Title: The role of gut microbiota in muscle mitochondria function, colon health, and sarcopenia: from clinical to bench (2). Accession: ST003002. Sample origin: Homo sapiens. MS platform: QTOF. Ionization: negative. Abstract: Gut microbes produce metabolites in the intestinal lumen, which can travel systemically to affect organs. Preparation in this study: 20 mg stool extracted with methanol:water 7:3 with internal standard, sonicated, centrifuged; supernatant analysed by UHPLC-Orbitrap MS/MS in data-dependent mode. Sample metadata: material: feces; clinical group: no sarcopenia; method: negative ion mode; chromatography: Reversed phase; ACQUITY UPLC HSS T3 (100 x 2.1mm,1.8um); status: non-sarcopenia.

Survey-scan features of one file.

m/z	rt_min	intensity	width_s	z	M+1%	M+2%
201.025	0.89	1.6e3	3	-	-	-
192.958	0.89	1.2e3	2	-	-	-
119.947	0.89	1.2e3	5	-	-	-
194.928	0.90	2.4e3	13	1	17	-
146.966	0.91	1.6e3	6	-	-	-
254.856	0.91	1.0e3	6	-	-	-
89.025	0.93	3.8e3	5	-	-	-
78.959	0.96	2.8e3	24	-	-	-
189.957	1.02	1.1e3	10	-	-	-
980.013	1.04	1.4e3	14	1	23	-
176.837	1.11	1.4e3	5	-	-	-
178.834	1.11	1.2e3	4	-	-	-
96.961	1.11	5.3e5	4	-	-	-
79.958	1.11	2.1e4	3	-	-	-
98.957	1.11	1.4e4	3	-	-	-
216.909	1.11	3.5e3	5	-	-	-
97.961	1.11	2.1e3	4	-	-	-
81.954	1.11	1.0e3	4	-	-	-
135.031	1.12	1.7e4	2	1	5	-
122.025	1.12	3.2e3	2	-	-	-
78.035	1.12	2.8e3	2	-	-	-
111.021	1.12	2.2e3	2	-	-	-
92.026	1.12	1.3e3	2	-	-	-
148.044	1.12	1.3e3	2	-	-	-
128.036	1.12	1.2e3	2	-	-	-
188.056	1.13	9.5e3	2	-	-	-
180.067	1.13	6.0e3	2	1	9	-
144.067	1.13	1.2e3	2	-	-	-
61.989	1.13	1.2e3	3	-	-	-
151.026	1.14	1.5e4	3	1	4	-
160.044	1.14	3.8e3	3	-	-	-
116.054	1.14	1.1e3	3	-	-	-
341.029	1.14	1.1e3	2	-	-	-
306.058	1.14	1.1e3	2	-	-	-
108.021	1.14	1.0e3	3	-	-	-
243.062	1.15	3.0e3	3	-	-	-
279.038	1.15	2.9e3	2	-	-	-
155.046	1.15	1.7e3	3	-	-	-
367.926	1.15	1.1e3	2	-	-	-
168.047	1.17	3.2e3	3	-	-	-
219.852	1.17	2.7e3	6	-	-	-
130.088	1.20	2.5e4	3	1	6	-
175.025	1.20	7.7e3	4	1	7	-
157.014	1.20	3.6e3	3	-	-	-
87.046	1.20	1.0e3	4	-	-	-
159.066	1.21	1.9e3	4	-	-	-
121.045	1.24	4.9e4	4	1	3	1
77.055	1.24	8.0e3	4	1	7	-
245.909	1.24	6.4e3	4	1	6	63
283.883	1.24	5.9e3	4	1	7	26
102.028	1.24	3.7e3	3	-	-	-
281.886	1.25	5.9e3	4	-	-	-
240.994	1.25	2.8e3	4	-	-	-
241.884	1.25	1.7e3	4	-	-	-
99.009	1.25	1.2e3	4	-	-	-
243.881	1.25	1.1e3	5	-	-	-
117.020	1.26	7.5e3	4	1	6	-
277.860	1.26	1.7e3	4	-	-	-
94.031	1.26	1.5e3	4	-	-	-
279.857	1.26	1.4e3	4	-	-	-
127.871	1.26	1.5e3	11	-	-	-
267.073	1.29	2.3e3	3	-	-	-
227.905	1.31	2.6e3	4	-	-	-
103.040	1.31	2.0e3	4	-	-	-
229.902	1.31	1.4e3	4	-	-	-
103.921	1.35	1.1e3	81	-	-	-
219.853	1.42	3.8e3	89	-	-	-
221.851	1.44	3.2e3	89	-	-	-
159.066	1.46	1.2e3	6	-	-	-
177.845	1.47	1.1e3	90	-	-	-
269.913	1.48	1.1e3	33	-	-	-
223.848	1.48	1.1e3	88	-	-	-
215.887	1.55	3.0e3	5	1	11	58
253.861	1.55	1.6e3	5	-	-	-
200.863	1.55	1.1e3	4	-	-	-
251.863	1.55	1.6e3	4	-	-	-
189.957	1.69	1.4e3	90	-	-	-
131.035	1.72	2.9e3	5	-	-	-
87.046	1.74	1.9e3	5	-	-	-
117.056	1.75	1.3e4	4	1	4	-
243.916	1.75	1.4e3	4	-	-	-
277.897	1.75	1.0e3	4	-	-	-
241.920	1.75	2.2e3	4	-	-	-
164.072	1.81	4.0e4	4	1	7	-
122.894	1.81	1.1e3	74	-	-	-
284.020	1.81	1.1e3	4	-	-	-
143.071	1.82	7.9e3	4	1	9	-
147.045	1.82	2.1e3	4	-	-	-
143.865	1.83	2.8e3	105	-	-	-
283.129	1.84	1.3e3	4	-	-	-
165.042	1.85	1.7e3	3	-	-	-
241.083	1.87	1.1e3	4	-	-	-
117.056	1.89	2.4e3	4	-	-	-
249.978	1.94	1.8e3	79	-	-	-
141.868	1.95	4.5e3	106	-	-	-
283.039	1.95	3.0e3	6	1	14	-
159.066	2.02	1.4e3	4	-	-	-
131.035	2.03	5.1e3	4	-	-	-
87.046	2.04	2.6e3	4	-	-	-
218.103	2.05	4.9e3	3	-	-	-
229.155	2.19	1.8e3	3	-	-	-
411.129	2.23	1.4e3	3	-	-	-
253.119	2.23	1.0e3	3	-	-	-
160.041	2.27	4.0e3	3	1	13	-
206.046	2.27	2.0e3	4	-	-	-
184.062	2.32	1.2e3	3	-	-	-
201.889	2.34	1.1e3	88	-	-	-
208.114	2.36	6.3e3	3	1	12	-
129.056	2.37	2.1e3	6	-	-	-
203.083	2.39	5.2e3	3	1	11	-
117.056	2.39	1.5e3	4	-	-	-
145.051	2.40	2.6e3	3	-	-	-
131.071	2.41	3.2e3	4	-	-	-
198.033	2.44	4.4e3	3	1	14	32
232.119	2.44	2.5e3	3	-	-	-
239.093	2.49	1.1e3	3	-	-	-
179.841	2.51	1.1e3	90	-	-	-
123.045	2.55	9.8e3	3	1	6	-
121.029	2.56	4.3e3	4	1	17	-
325.861	2.56	1.1e3	3	-	-	-
165.020	2.56	1.1e3	4	-	-	-
129.056	2.58	2.8e3	5	-	-	-
980.013	2.61	1.6e3	384	-	-	-
167.072	2.68	1.2e3	3	-	-	-
157.087	2.69	4.1e3	3	1	10	-
409.150	2.75	2.8e3	3	1	19	-
181.051	2.78	3.0e4	3	1	8	-
95.051	2.78	2.1e3	3	-	-	-
151.040	2.78	1.2e3	4	-	-	-
137.061	2.79	3.5e4	3	1	7	-
341.892	2.79	5.0e3	2	1	12	101
226.036	2.79	3.5e3	3	-	-	-
363.108	2.79	2.8e3	2	-	-	-
345.885	2.79	1.3e3	3	-	-	-
221.847	2.87	2.9e3	22	-	-	-
206.046	2.95	4.3e4	2	1	8	-
162.056	2.95	8.6e3	3	1	7	-
160.041	2.95	6.3e3	3	1	11	-
368.883	2.95	1.3e3	2	-	-	-
251.030	2.96	1.7e3	3	-	-	-
366.887	2.96	1.2e3	2	-	-	-
225.113	3.03	1.0e4	3	1	10	-
93.034	3.03	1.7e3	3	-	-	-
387.952	3.03	1.4e3	3	-	-	-
349.977	3.03	1.1e3	3	-	-	-
314.001	3.03	1.0e3	2	-	-	-
183.083	3.03	9.1e4	3	1	6	1
139.092	3.03	6.3e3	3	-	-	-
285.134	3.03	2.3e3	3	-	-	-
343.923	3.03	2.3e3	3	-	-	-
261.089	3.03	2.2e3	3	-	-	-
345.920	3.03	2.2e3	3	-	-	-
137.025	3.03	2.1e3	4	-	-	-
385.954	3.03	1.7e3	2	-	-	-
303.031	3.03	1.4e3	3	-	-	-
409.202	3.03	1.3e3	2	-	-	-
268.059	3.03	1.2e3	3	-	-	-
263.103	3.04	4.6e3	3	1	15	-
182.076	3.04	2.0e3	3	-	-	-
341.890	3.06	2.8e3	4	-	-	-
341.873	3.06	2.6e3	4	-	-	-
181.051	3.07	3.7e4	3	1	6	-
135.046	3.07	2.6e4	3	1	7	-
178.051	3.07	1.5e4	3	1	9	-
305.915	3.07	7.0e3	3	1	12	54
179.035	3.07	4.6e3	4	-	-	-
343.888	3.07	2.8e3	3	-	-	-
339.876	3.07	2.2e3	4	-	-	-
137.061	3.07	1.9e3	3	-	-	-
121.029	3.07	1.5e3	5	-	-	-
134.061	3.07	1.4e3	3	-	-	-
159.066	3.08	1.6e3	3	-	-	-
87.046	3.08	4.0e4	3	1	3	-
229.098	3.08	5.1e3	3	1	16	-
107.051	3.11	2.7e3	5	-	-	-
109.030	3.11	2.1e3	5	-	-	-
151.040	3.12	6.2e3	3	1	9	-
311.881	3.12	2.3e3	3	-	-	-
313.878	3.12	2.1e3	3	-	-	-
397.186	3.12	1.6e3	3	-	-	-
131.072	3.12	1.1e3	4	-	-	-
229.098	3.17	1.8e3	3	-	-	-
285.171	3.24	2.4e4	2	1	11	-
321.147	3.24	3.4e3	2	-	-	-
348.166	3.24	1.5e3	3	-	-	-
448.008	3.24	1.3e3	2	-	-	-
231.069	3.24	1.2e3	3	-	-	-
323.144	3.24	1.1e3	3	-	-	-
446.011	3.25	1.3e3	3	-	-	-
381.191	3.28	1.9e3	3	-	-	-
141.868	3.32	3.9e3	35	-	-	-
214.108	3.33	1.7e3	2	-	-	-
367.211	3.34	1.2e3	3	-	-	-
227.129	3.34	1.1e3	3	-	-	-
143.071	3.35	1.4e3	37	-	-	-
131.071	3.35	1.3e3	4	-	-	-
107.051	3.36	4.1e3	3	-	-	-
299.150	3.40	1.4e3	3	-	-	-
261.134	3.47	8.5e3	3	1	9	-
279.233	3.48	1.3e3	175	-	-	-
544.243	3.50	1.5e3	4	-	-	-
190.051	3.52	5.2e4	2	1	7	-
146.062	3.52	1.7e4	3	1	9	-
243.124	3.52	3.1e3	3	-	-	-
144.045	3.52	2.5e3	3	-	-	-
131.038	3.52	1.5e3	3	-	-	-
209.046	3.55	2.3e3	9	-	-	-
457.164	3.56	1.7e3	3	1	22	-
159.066	3.57	1.2e4	2	1	7	-
115.077	3.57	2.3e3	3	-	-	-
125.061	3.59	1.0e3	2	-	-	-
530.227	3.62	1.4e3	3	1	31	-
145.087	3.64	3.6e3	23	-	-	-
165.056	3.66	7.9e4	3	1	6	1
325.897	3.66	5.2e3	3	1	10	88
119.053	3.66	1.9e3	21	-	-	-
210.041	3.66	1.7e3	4	-	-	-
329.891	3.67	1.4e3	3	-	-	-
241.108	3.71	2.0e3	3	-	-	-
468.245	3.76	1.1e3	2	-	-	-
173.082	3.76	2.6e3	3	-	-	-
183.103	3.76	1.9e3	3	-	-	-
192.958	3.78	1.1e3	15	-	-	-
209.949	3.82	1.2e3	24	-	-	-
163.040	3.83	1.4e3	3	-	-	-
157.087	3.85	1.0e3	26	-	-	-
195.066	3.86	2.3e3	3	-	-	-
301.165	3.86	2.3e3	3	1	15	-
359.113	3.88	1.4e3	3	-	-	-
471.259	3.90	1.1e4	3	1	21	-
534.254	3.90	1.5e3	3	-	-	-
369.191	3.90	1.1e3	3	-	-	-
217.108	3.91	1.1e3	4	-	-	-
165.056	3.94	4.4e5	3	1	6	1
121.066	3.94	4.6e4	3	1	6	-
331.119	3.94	4.4e4	3	1	15	2
119.051	3.94	1.5e4	3	1	9	-
325.897	3.94	1.3e4	4	1	9	93
106.043	3.94	8.0e3	3	1	8	-
455.983	3.94	3.8e3	3	1	22	55
353.100	3.94	3.6e3	3	1	20	-
329.891	3.94	3.2e3	4	-	-	-
250.033	3.94	2.6e3	3	-	-	-
329.102	3.94	2.5e3	3	1	23	-
223.014	3.94	1.8e3	4	-	-	-
285.005	3.94	1.7e3	4	-	-	-
187.037	3.94	1.4e3	4	-	-	-
135.046	3.94	1.2e3	3	-	-	-
247.058	3.94	1.1e3	4	-	-	-
210.041	3.95	6.7e3	3	1	9	-
487.196	3.98	1.5e3	3	1	31	-
156.072	4.00	7.4e4	3	1	7	1
112.082	4.00	6.5e3	3	1	9	-
316.912	4.00	2.4e3	3	1	16	105
98.067	4.01	8.9e4	3	1	4	-
238.074	4.01	1.1e3	3	-	-	-
97.060	4.01	3.1e3	3	-	-	-
155.065	4.01	2.2e3	3	-	-	-
329.102	4.02	1.4e3	3	-	-	-
195.066	4.05	1.9e3	3	-	-	-
331.118	4.06	2.4e3	3	1	18	-
240.051	4.06	1.4e3	3	-	-	-
469.243	4.06	3.7e3	3	1	22	-
398.123	4.06	2.2e3	3	1	23	-
204.067	4.07	4.4e4	3	1	8	-
220.061	4.07	1.5e4	3	1	10	-
158.061	4.07	5.7e3	4	1	12	-
128.051	4.07	2.7e3	4	1	15	-
146.062	4.07	2.0e3	4	-	-	-
328.930	4.07	1.8e3	3	1	16	63
423.119	4.07	1.8e3	3	1	25	-
190.051	4.07	1.4e3	3	-	-	-
130.066	4.07	1.3e3	4	-	-	-
265.046	4.07	1.3e3	5	-	-	-
421.103	4.07	1.2e3	4	1	36	-
363.098	4.07	1.0e3	4	-	-	-
144.045	4.08	7.6e3	4	1	9	-
249.051	4.08	2.2e3	4	-	-	-
174.056	4.08	2.1e3	3	-	-	-
349.118	4.08	1.5e3	4	1	25	-
125.874	4.08	1.3e3	11	-	-	-
236.056	4.08	1.2e3	4	-	-	-
132.046	4.08	1.1e3	3	-	-	-
101.061	4.11	5.4e3	3	-	-	-
141.868	4.13	2.9e3	19	-	-	-
143.865	4.15	1.9e3	50	-	-	-
241.108	4.24	1.1e4	3	1	10	-
197.118	4.24	1.5e3	3	-	-	-
101.061	4.27	2.5e4	3	1	5	-
289.905	4.27	2.0e3	3	-	-	-
291.902	4.27	1.7e3	3	-	-	-
315.123	4.28	3.5e3	3	1	18	-
165.041	4.28	2.3e3	3	1	15	-
243.030	4.30	4.4e3	8	-	-	-
165.072	4.33	2.4e4	3	1	8	-
121.082	4.33	1.6e4	3	1	7	-
243.124	4.33	3.2e3	3	-	-	-
164.066	4.34	1.2e3	3	-	-	-
157.087	4.38	2.2e3	30	-	-	-
317.139	4.40	1.5e4	3	1	14	2
380.134	4.40	4.1e3	3	1	19	-
353.115	4.40	3.5e3	3	1	17	30
477.979	4.40	1.4e3	3	-	-	-
479.977	4.40	1.2e3	3	-	-	-
442.003	4.40	1.1e3	3	1	26	66
235.000	4.40	2.0e4	3	1	11	6
362.124	4.40	2.4e3	3	1	19	-
278.990	4.41	2.1e4	3	-	-	-
187.098	4.41	1.1e4	3	1	7	-
174.997	4.41	4.8e3	3	1	8	-
279.990	4.41	2.8e3	4	-	-	-
150.002	4.41	2.1e3	4	-	-	-
280.986	4.41	1.6e3	3	-	-	-
245.139	4.41	1.4e3	3	-	-	-
323.975	4.41	1.3e3	3	-	-	-
248.978	4.41	1.3e3	4	-	-	-
125.097	4.42	1.0e3	3	-	-	-
411.128	4.43	1.6e3	3	-	-	-
235.139	4.48	5.9e3	3	1	16	-
220.115	4.49	1.1e3	3	-	-	-
329.102	4.50	1.5e3	7	1	24	-
121.029	4.50	5.2e3	3	-	-	-
392.098	4.51	1.0e3	4	-	-	-
243.124	4.53	1.8e3	4	-	-	-
173.118	4.55	3.4e3	3	-	-	-
389.123	4.57	1.1e3	3	-	-	-
159.102	4.60	5.5e3	24	1	10	-
271.191	4.60	1.4e3	3	-	-	-
91.056	4.61	1.3e4	3	1	5	-
317.150	4.61	1.6e3	3	-	-	-
297.883	4.61	1.1e3	3	-	-	-
295.886	4.61	1.1e3	3	-	-	-
389.123	4.68	1.5e3	3	1	28	-
130.066	4.68	1.1e3	3	-	-	-
185.118	4.70	1.6e3	4	-	-	-
245.139	4.71	7.0e3	3	1	13	-
455.264	4.72	5.3e3	3	1	23	-
518.259	4.72	1.7e3	3	1	26	-
243.124	4.73	1.9e3	3	-	-	-
593.334	4.74	6.5e4	4	1	26	4
656.328	4.74	5.4e3	4	1	34	8
691.300	4.74	2.5e3	4	1	39	14
591.317	4.74	1.6e3	5	1	43	-
629.309	4.74	1.5e3	4	1	33	38
199.097	4.75	1.4e3	5	-	-	-
319.166	4.80	7.6e3	3	1	20	-
221.844	4.82	4.3e3	105	-	-	-
313.108	4.84	1.7e3	5	1	22	-
376.103	4.85	1.9e3	5	1	28	-
138.019	4.89	1.5e3	16	-	-	-
192.958	4.89	1.2e3	230	-	-	-
549.232	4.89	1.1e3	3	-	-	-
259.024	4.89	1.0e3	14	-	-	-
301.144	4.93	1.1e4	3	1	15	-
364.139	4.93	5.4e3	3	1	19	-
337.120	4.93	3.2e3	3	1	22	35
269.139	4.93	2.6e3	3	-	-	-
461.984	4.93	1.6e3	3	-	-	-
426.008	4.93	1.5e3	3	-	-	-
463.982	4.93	1.3e3	3	-	-	-
194.928	4.97	1.3e3	74	-	-	-
227.035	5.00	1.7e3	4	-	-	-
201.113	5.03	1.7e3	7	-	-	-
223.098	5.12	1.1e3	3	-	-	-
358.093	5.13	2.3e3	4	1	18	-
437.972	5.13	1.5e3	5	1	29	63
473.948	5.13	1.4e3	4	1	22	106
349.084	5.14	2.9e3	5	1	22	35
305.081	5.14	4.1e4	3	1	6	3
313.108	5.14	1.3e4	5	1	15	-
304.077	5.14	1.2e3	3	-	-	-
376.103	5.15	1.2e4	5	1	18	3
427.100	5.15	1.2e3	5	-	-	-
395.209	5.19	2.8e3	3	1	21	-
219.846	5.24	7.0e3	105	-	-	-
171.103	5.24	2.6e3	38	-	-	-
179.071	5.29	4.6e3	3	1	11	-
188.072	5.29	2.6e3	3	1	16	-
127.077	5.31	4.3e4	3	1	6	-
209.079	5.31	1.2e3	3	-	-	-
115.077	5.32	1.9e4	3	1	6	-
255.822	5.33	6.1e3	105	-	-	-
149.061	5.35	5.4e4	3	1	6	1
311.898	5.35	1.0e3	3	-	-	-
225.112	5.37	1.1e3	3	-	-	-
211.133	5.38	1.6e3	3	-	-	-
201.834	5.38	1.1e3	107	-	-	-
173.118	5.40	7.9e3	26	-	-	-
351.180	5.43	1.1e3	3	-	-	-
146.966	5.46	1.7e3	255	-	-	-
174.997	5.53	1.8e3	3	-	-	-
195.933	5.56	1.2e3	109	-	-	-
225.113	5.58	3.6e3	3	1	10	-
181.123	5.58	2.7e3	3	-	-	-
473.217	5.59	3.7e3	3	1	22	-
215.129	5.61	1.1e3	4	-	-	-
259.816	5.62	2.0e3	102	-	-	-
170.997	5.64	5.7e3	4	1	6	33
345.227	5.64	1.6e3	3	1	19	-
471.202	5.64	1.2e3	4	1	32	-
